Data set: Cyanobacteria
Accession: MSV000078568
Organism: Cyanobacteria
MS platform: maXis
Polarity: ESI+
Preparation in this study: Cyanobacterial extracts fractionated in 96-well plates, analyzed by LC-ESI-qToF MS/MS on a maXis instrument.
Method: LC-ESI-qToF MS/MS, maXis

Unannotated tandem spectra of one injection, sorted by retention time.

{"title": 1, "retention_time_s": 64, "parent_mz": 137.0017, "mz_array": [90.9784, 91.9796, 97.0289, 97.9944, 99.0127, 100.0078, 106.9996, 108.9963, 110.9981, 116.0046, 116.9403, 116.9730, 117.0049, 118.0059, 118.9743, 121.9705, 129.0182, 134.9541], "intensity_array": [8, 8, 8, 100, 9, 7, 100, 8, 10, 57, 7, 7, 7, 8, 7, 8, 7, 7]}

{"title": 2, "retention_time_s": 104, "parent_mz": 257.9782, "mz_array": [101.9503, 117.0973, 119.9639, 126.1027, 134.9559, 136.9607, 139.1049, 142.0735, 163.0775, 165.1284, 178.9458, 179.9601, 180.9865, 189.1747, 196.9551, 199.0948, 216.9861, 256.2587], "intensity_array": [10, 9, 10, 9, 18, 8, 8, 9, 8, 8, 100, 24, 12, 11, 15, 8, 11, 18]}

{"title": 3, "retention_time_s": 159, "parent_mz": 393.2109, "mz_array": [95.0900, 102.9509, 149.0253, 152.0252, 167.0297, 193.0506, 198.0602, 215.1521, 265.9706, 278.0425, 304.0511, 307.1545, 311.1859, 319.1816, 324.0966, 327.9921, 332.0741, 393.2084], "intensity_array": [11, 9, 29, 6, 7, 6, 6, 7, 7, 8, 7, 7, 9, 6, 7, 6, 6, 100]}

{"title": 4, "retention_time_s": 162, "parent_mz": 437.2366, "mz_array": [146.9928, 217.0860, 221.0804, 244.0865, 257.1003, 293.1494, 298.8745, 305.8721, 324.9461, 336.1629, 357.9803, 361.0596, 370.2082, 381.0973, 395.0939, 422.2191, 435.2076, 437.2352], "intensity_array": [6, 8, 6, 6, 7, 7, 8, 7, 6, 7, 6, 7, 7, 7, 7, 7, 9, 100]}

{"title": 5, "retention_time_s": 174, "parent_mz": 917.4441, "mz_array": [120.0817, 179.0799, 187.1254, 215.1108, 243.1153, 299.1704, 322.1037, 381.1671, 420.1935, 421.1903, 508.7014, 541.2427, 677.9620, 759.7958, 789.9849, 899.3970, 914.3401, 917.4339], "intensity_array": [24, 24, 44, 26, 49, 21, 21, 40, 55, 23, 23, 22, 23, 24, 33, 22, 22, 100]}

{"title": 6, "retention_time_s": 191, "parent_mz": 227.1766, "mz_array": [101.1074, 107.0910, 108.0529, 114.9558, 121.0980, 137.0563, 139.9654, 140.9207, 147.0820, 151.9711, 157.1646, 163.1479, 166.0186, 197.0307, 209.0479, 213.0291, 225.1293, 225.1789], "intensity_array": [72, 35, 36, 41, 37, 35, 43, 78, 39, 47, 40, 48, 39, 43, 37, 37, 100, 36]}

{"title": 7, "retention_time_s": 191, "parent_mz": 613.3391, "mz_array": [177.0642, 257.1642, 282.2162, 291.0168, 309.1598, 361.1920, 369.1687, 378.2044, 387.1628, 411.2376, 434.2532, 439.1871, 453.1381, 486.2548, 492.9131, 499.2120, 597.7441, 613.3309], "intensity_array": [10, 10, 10, 11, 11, 10, 10, 14, 11, 12, 11, 10, 10, 10, 13, 12, 13, 100]}

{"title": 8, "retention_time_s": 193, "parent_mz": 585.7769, "mz_array": [150.0909, 227.1755, 308.1330, 309.1371, 413.1771, 440.6798, 441.1910, 490.2115, 499.2212, 499.7267, 500.2275, 517.2136, 566.2217, 569.7911, 575.2084, 580.7854, 581.2939, 585.7731], "intensity_array": [33, 13, 13, 10, 9, 12, 20, 9, 22, 19, 14, 18, 12, 12, 9, 24, 17, 100]}

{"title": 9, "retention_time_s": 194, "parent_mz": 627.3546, "mz_array": [177.0880, 179.1065, 226.0798, 233.1091, 253.0633, 267.1201, 424.2553, 425.2644, 490.6531, 518.1896, 528.2503, 562.3212, 569.2709, 586.2673, 608.6733, 624.7159, 625.3415, 627.3503], "intensity_array": [10, 10, 11, 13, 10, 12, 22, 18, 10, 10, 34, 11, 21, 10, 12, 11, 12, 100]}

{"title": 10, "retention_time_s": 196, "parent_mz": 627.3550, "mz_array": [178.1040, 181.1320, 224.0765, 241.0955, 325.1493, 397.2015, 424.2545, 469.0959, 469.2018, 496.6897, 499.2390, 528.2413, 530.2496, 597.5256, 605.2614, 624.2492, 624.7189, 627.3547], "intensity_array": [7, 15, 7, 6, 11, 7, 18, 6, 6, 6, 6, 7, 8, 7, 6, 7, 6, 100]}

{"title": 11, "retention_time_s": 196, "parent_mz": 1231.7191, "mz_array": [424.2536, 627.3523, 628.3538, 629.3553, 1231.7206], "intensity_array": [2, 100, 41, 11, 4]}

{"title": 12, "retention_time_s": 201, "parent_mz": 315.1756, "mz_array": [137.0610, 183.0677, 184.0546, 187.1109, 188.0943, 217.0479, 237.1290, 239.1399, 240.1444, 248.9770, 266.1458, 277.0498, 277.1835, 278.1006, 295.0677, 303.1460, 304.1934, 313.2446], "intensity_array": [77, 66, 61, 49, 53, 53, 100, 76, 50, 54, 47, 56, 64, 64, 70, 47, 53, 58]}
